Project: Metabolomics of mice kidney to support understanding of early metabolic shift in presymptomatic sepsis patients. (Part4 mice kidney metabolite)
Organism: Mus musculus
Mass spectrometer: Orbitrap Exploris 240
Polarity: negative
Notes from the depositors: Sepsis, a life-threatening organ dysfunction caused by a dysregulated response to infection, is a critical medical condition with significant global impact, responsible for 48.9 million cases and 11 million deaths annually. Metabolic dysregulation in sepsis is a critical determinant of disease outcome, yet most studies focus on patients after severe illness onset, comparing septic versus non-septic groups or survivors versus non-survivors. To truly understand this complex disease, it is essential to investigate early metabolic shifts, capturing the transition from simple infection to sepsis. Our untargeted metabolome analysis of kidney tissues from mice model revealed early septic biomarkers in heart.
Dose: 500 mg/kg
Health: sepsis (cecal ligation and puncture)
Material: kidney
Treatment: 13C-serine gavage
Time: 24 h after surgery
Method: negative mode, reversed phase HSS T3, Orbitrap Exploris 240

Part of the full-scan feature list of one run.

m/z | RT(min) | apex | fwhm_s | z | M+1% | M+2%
378.065 | 6.60 | 6.1e5 | 3 | 1 | 14 | 26
530.187 | 6.61 | 3.7e5 | 3 | - | - | -
705.408 | 6.64 | 6.3e5 | 3 | 1 | 33 | 35
485.223 | 6.64 | 4.2e5 | 3 | 1 | 18 | -
783.424 | 6.64 | 4.2e5 | 3 | 1 | 41 | -
259.130 | 6.64 | 3.9e5 | 3 | 1 | 11 | -
669.431 | 6.64 | 3.6e5 | 3 | 1 | 30 | -
316.188 | 6.66 | 7.1e5 | 3 | 1 | 15 | -
514.325 | 6.66 | 4.7e5 | 3 | 1 | 28 | -
89.024 | 6.67 | 4.8e5 | 3 | - | - | -
243.171 | 6.69 | 1.1e7 | 3 | 1 | 13 | 1
487.350 | 6.69 | 2.5e6 | 3 | 1 | 25 | -
388.094 | 6.69 | 1.4e6 | 3 | 1 | 18 | -
378.065 | 6.69 | 6.4e5 | 3 | 1 | 15 | 36
295.112 | 6.70 | 8.2e5 | 3 | 1 | 14 | -
330.204 | 6.70 | 5.5e5 | 3 | - | - | -
316.167 | 6.74 | 5.5e5 | 3 | - | - | -
243.135 | 6.76 | 4.3e5 | 3 | - | - | -
277.156 | 6.77 | 4.2e6 | 3 | 1 | 16 | -
422.078 | 6.77 | 6.0e5 | 3 | 1 | 21 | -
555.319 | 6.77 | 3.7e5 | 3 | - | - | -
675.364 | 6.78 | 5.0e5 | 3 | 2 | 62 | -
360.193 | 6.78 | 4.1e5 | 3 | 1 | 18 | -
513.254 | 6.80 | 2.3e6 | 3 | 1 | 23 | 5
435.239 | 6.80 | 1.4e6 | 3 | 1 | 23 | 31
445.267 | 6.80 | 9.1e5 | 3 | 1 | 20 | -
462.257 | 6.80 | 8.3e5 | 3 | 1 | 21 | -
399.261 | 6.80 | 7.9e5 | 3 | 1 | 21 | -
328.224 | 6.81 | 2.4e6 | 3 | 1 | 17 | -
442.217 | 6.81 | 9.3e5 | 3 | 1 | 21 | -
316.167 | 6.82 | 6.9e5 | 3 | 1 | 19 | -
314.209 | 6.83 | 5.9e5 | 3 | 1 | 16 | -
277.156 | 6.85 | 6.6e6 | 5 | 1 | 16 | 2
555.319 | 6.85 | 1.0e6 | 3 | 1 | 32 | 7
422.078 | 6.85 | 9.9e5 | 5 | 1 | 20 | 3
186.114 | 6.85 | 7.9e5 | 3 | 1 | 9 | -
412.049 | 6.85 | 4.9e5 | 4 | 1 | 18 | 25
570.326 | 6.85 | 4.4e5 | 3 | 1 | 28 | -
684.319 | 6.85 | 3.6e5 | 3 | - | - | -
606.303 | 6.85 | 3.5e5 | 3 | 1 | 28 | -
499.239 | 6.86 | 4.2e5 | 3 | 1 | 24 | 8
584.292 | 6.87 | 3.7e5 | 3 | - | - | -
443.251 | 6.88 | 4.5e5 | 3 | - | - | -
289.141 | 6.90 | 3.6e5 | 3 | - | - | -
314.209 | 6.91 | 5.0e5 | 3 | - | - | -
330.204 | 6.91 | 3.9e5 | 3 | 1 | 15 | -
454.267 | 6.91 | 3.7e5 | 3 | 1 | 22 | -
642.333 | 6.91 | 3.5e5 | 3 | 1 | 38 | -
311.140 | 6.92 | 1.3e6 | 3 | 1 | 18 | -
617.314 | 6.92 | 4.3e5 | 3 | 1 | 35 | -
300.193 | 6.92 | 4.0e5 | 3 | 1 | 16 | -
316.167 | 6.93 | 8.1e5 | 3 | 1 | 16 | -
100.934 | 6.95 | 1.1e6 | 21 | - | - | -
433.246 | 6.96 | 5.4e5 | 3 | 1 | 23 | -
378.203 | 6.97 | 3.9e5 | 3 | 1 | 19 | 6
527.270 | 6.98 | 7.2e5 | 3 | 1 | 21 | -
549.218 | 6.98 | 7.0e5 | 3 | 1 | 25 | -
89.024 | 6.98 | 4.7e5 | 4 | - | - | -
435.225 | 6.98 | 4.4e5 | 3 | 1 | 22 | -
471.202 | 6.98 | 4.2e5 | 3 | 1 | 23 | 24
459.283 | 6.98 | 3.7e5 | 3 | 1 | 25 | -
449.255 | 6.98 | 3.6e5 | 3 | 1 | 22 | 33
342.240 | 7.00 | 1.1e6 | 4 | 1 | 17 | -
171.066 | 7.00 | 5.8e5 | 3 | 1 | 9 | -
173.082 | 7.01 | 6.9e5 | 3 | 1 | 11 | -
374.212 | 7.05 | 4.0e5 | 3 | 1 | 20 | -
557.331 | 7.06 | 4.5e5 | 3 | 1 | 31 | -
89.024 | 7.09 | 4.6e5 | 5 | - | - | -
561.254 | 7.10 | 6.8e5 | 3 | 1 | 27 | -
483.238 | 7.10 | 4.3e5 | 3 | 1 | 26 | 29
493.267 | 7.10 | 4.2e5 | 3 | 1 | 25 | -
89.024 | 7.13 | 4.5e5 | 8 | - | - | -
372.214 | 7.17 | 9.9e5 | 3 | 1 | 19 | -
626.339 | 7.17 | 5.8e5 | 3 | 1 | 31 | -
486.207 | 7.17 | 4.0e5 | 3 | 1 | 23 | -
548.322 | 7.17 | 4.0e5 | 3 | 1 | 27 | 28
376.224 | 7.18 | 4.0e5 | 3 | - | - | -
100.934 | 7.19 | 2.1e6 | 3 | - | - | -
239.093 | 7.19 | 3.6e5 | 3 | 1 | 18 | -
145.931 | 7.20 | 3.4e6 | 3 | 1 | 2 | -
235.926 | 7.20 | 3.1e6 | 3 | 1 | 4 | 2
177.957 | 7.20 | 9.3e5 | 3 | - | - | -
529.803 | 7.20 | 4.1e5 | 3 | - | - | -
352.853 | 7.20 | 4.1e5 | 3 | - | - | -
298.943 | 7.23 | 4.9e6 | 3 | 1 | 4 | 4
138.020 | 7.24 | 8.8e5 | 4 | 1 | 7 | -
309.963 | 7.28 | 5.1e5 | 4 | 1 | 13 | 7
187.098 | 7.29 | 4.5e6 | 3 | 1 | 10 | -
223.028 | 7.29 | 8.8e5 | 3 | - | - | -
171.103 | 7.32 | 8.8e5 | 3 | 1 | 10 | -
100.934 | 7.36 | 1.8e6 | 16 | - | - | -
89.024 | 7.37 | 4.5e5 | 5 | - | - | -
412.207 | 7.39 | 1.2e6 | 3 | 1 | 18 | 3
344.219 | 7.39 | 9.2e5 | 3 | 1 | 16 | -
361.209 | 7.39 | 7.7e5 | 3 | 1 | 15 | -
298.214 | 7.39 | 5.7e5 | 3 | 1 | 15 | -
334.190 | 7.39 | 4.6e5 | 3 | 1 | 16 | 35
253.192 | 7.39 | 3.7e5 | 3 | - | - | -
223.028 | 7.40 | 6.7e5 | 3 | - | - | -
625.430 | 7.41 | 7.1e5 | 3 | 1 | 35 | -
671.435 | 7.41 | 4.7e5 | 3 | 1 | 37 | -
739.423 | 7.41 | 3.8e5 | 3 | 1 | 42 | -
309.101 | 7.43 | 3.7e5 | 3 | 1 | 17 | -
299.027 | 7.47 | 6.0e5 | 3 | - | - | -
201.113 | 7.50 | 4.7e5 | 3 | 1 | 10 | -
404.186 | 7.54 | 4.9e5 | 3 | 1 | 19 | -
100.934 | 7.60 | 1.6e6 | 9 | - | - | -
309.101 | 7.61 | 4.6e5 | 3 | 1 | 12 | -
89.024 | 7.62 | 4.2e5 | 14 | - | - | -
291.070 | 7.64 | 5.2e5 | 3 | - | - | -
100.934 | 7.66 | 2.0e6 | 3 | - | - | -
145.931 | 7.66 | 1.9e6 | 12 | - | - | -
299.198 | 7.68 | 4.0e5 | 3 | 1 | 17 | -
215.129 | 7.69 | 5.0e5 | 3 | - | - | -
242.176 | 7.72 | 2.9e6 | 3 | 1 | 14 | -
100.934 | 7.73 | 1.6e6 | 4 | - | - | -
297.047 | 7.73 | 1.3e6 | 3 | - | - | -
413.975 | 7.73 | 9.4e5 | 3 | 1 | 30 | 16
68.996 | 7.75 | 1.6e6 | 52 | - | - | -
145.931 | 7.79 | 1.7e6 | 8 | - | - | -
383.982 | 7.83 | 5.6e6 | 3 | 1 | 23 | 10
373.953 | 7.83 | 2.2e6 | 3 | 1 | 20 | 41
396.959 | 7.83 | 5.1e5 | 3 | 1 | 23 | 18
100.934 | 7.85 | 2.8e6 | 11 | - | - | -
394.890 | 7.87 | 4.1e5 | 80 | - | - | -
488.238 | 7.91 | 5.8e5 | 3 | 1 | 25 | -
293.176 | 7.97 | 7.0e5 | 3 | 1 | 19 | -
145.931 | 7.98 | 1.5e6 | 7 | - | - | -
207.139 | 8.00 | 7.9e5 | 3 | 1 | 15 | -
472.834 | 8.00 | 4.0e5 | 78 | - | - | -
100.934 | 8.02 | 1.6e6 | 6 | - | - | -
125.873 | 8.04 | 8.4e5 | 17 | - | - | -
145.931 | 8.08 | 1.7e6 | 7 | - | - | -
100.934 | 8.09 | 3.0e6 | 5 | - | - | -
100.934 | 8.18 | 1.7e6 | 5 | - | - | -
458.001 | 8.28 | 2.8e6 | 3 | 1 | 30 | 16
100.934 | 8.28 | 2.7e6 | 9 | - | - | -
129.936 | 8.28 | 1.2e6 | 69 | 1 | 2 | 3
447.972 | 8.28 | 1.2e6 | 3 | 1 | 29 | 48
144.923 | 8.28 | 8.4e5 | 64 | - | - | -
142.914 | 8.28 | 3.6e5 | 57 | - | - | -
227.894 | 8.32 | 5.5e5 | 58 | - | - | -
326.903 | 8.33 | 3.8e5 | 80 | - | - | -
145.931 | 8.36 | 2.0e6 | 41 | - | - | -
217.866 | 8.36 | 8.0e5 | 55 | - | - | -
180.900 | 8.37 | 3.8e5 | 71 | - | - | -
221.947 | 8.39 | 1.3e6 | 70 | - | - | -
258.916 | 8.40 | 3.7e5 | 78 | - | - | -
100.934 | 8.43 | 2.6e6 | 16 | - | - | -
211.918 | 8.43 | 1.1e6 | 59 | - | - | -
239.067 | 8.48 | 4.2e5 | 3 | - | - | -
265.148 | 8.50 | 3.6e6 | 3 | 1 | 13 | 4
215.868 | 8.52 | 1.1e6 | 57 | 1 | 3 | -
234.924 | 8.52 | 3.8e5 | 58 | - | - | -
224.896 | 8.54 | 4.3e5 | 55 | - | - | -
297.153 | 8.55 | 2.1e6 | 8 | 1 | 17 | 4
167.928 | 8.55 | 6.1e5 | 56 | - | - | -
201.889 | 8.56 | 3.6e5 | 58 | - | - | -
135.902 | 8.59 | 1.9e6 | 57 | - | - | -
225.897 | 8.59 | 1.7e6 | 57 | - | - | -
127.870 | 8.59 | 8.3e5 | 56 | - | - | -
137.899 | 8.59 | 6.2e5 | 56 | - | - | -
125.873 | 8.62 | 1.3e6 | 43 | - | - | -
213.915 | 8.64 | 3.6e5 | 56 | - | - | -
100.934 | 8.65 | 1.7e6 | 3 | - | - | -
180.973 | 8.71 | 3.6e5 | 70 | - | - | -
206.973 | 8.72 | 8.7e5 | 60 | - | - | -
177.957 | 8.73 | 6.4e5 | 70 | - | - | -
148.879 | 8.73 | 3.9e5 | 55 | - | - | -
100.934 | 8.77 | 3.2e6 | 12 | - | - | -
556.228 | 8.78 | 2.2e6 | 6 | 1 | 51 | 13
546.199 | 8.78 | 8.9e5 | 6 | 1 | 35 | 26
536.171 | 8.78 | 5.1e5 | 6 | - | - | -
112.986 | 8.79 | 5.8e6 | 8 | 1 | 2 | -
68.996 | 8.79 | 2.4e6 | 39 | - | - | -
547.281 | 8.79 | 8.1e5 | 5 | - | - | -
540.234 | 8.79 | 7.6e5 | 4 | 1 | 43 | 10
537.175 | 8.79 | 3.7e5 | 5 | - | - | -
102.949 | 8.79 | 3.6e5 | 293 | - | - | -
411.305 | 8.80 | 4.5e7 | 4 | 1 | 26 | 4
457.311 | 8.80 | 3.9e7 | 4 | 1 | 27 | 5
823.618 | 8.80 | 1.2e7 | 3 | 1 | 54 | 16
525.299 | 8.80 | 3.9e6 | 4 | 1 | 34 | 8
447.282 | 8.80 | 3.5e6 | 3 | 1 | 26 | 29
474.301 | 8.80 | 3.4e6 | 3 | 1 | 26 | 6
845.600 | 8.80 | 3.1e6 | 3 | 1 | 55 | 17
479.293 | 8.80 | 3.1e6 | 5 | 1 | 27 | 5
202.079 | 8.80 | 1.7e6 | 4 | 1 | 17 | -
511.230 | 8.80 | 1.3e6 | 4 | 1 | 29 | 9
723.482 | 8.80 | 1.3e6 | 3 | 1 | 57 | 12
876.530 | 8.80 | 1.1e6 | 4 | 1 | 64 | 21
470.288 | 8.80 | 1.0e6 | 3 | 1 | 23 | -
859.594 | 8.80 | 8.3e5 | 3 | 1 | 62 | 36
130.944 | 8.80 | 6.2e5 | 5 | - | - | -
923.543 | 8.80 | 6.1e5 | 3 | 1 | 61 | 30
552.234 | 8.80 | 6.1e5 | 4 | 1 | 38 | 26
912.507 | 8.80 | 5.7e5 | 3 | 1 | 77 | 72
543.257 | 8.80 | 5.2e5 | 3 | 1 | 36 | -
91.514 | 8.80 | 4.7e5 | 3 | - | - | -
559.237 | 8.80 | 4.6e5 | 4 | 1 | 24 | 31
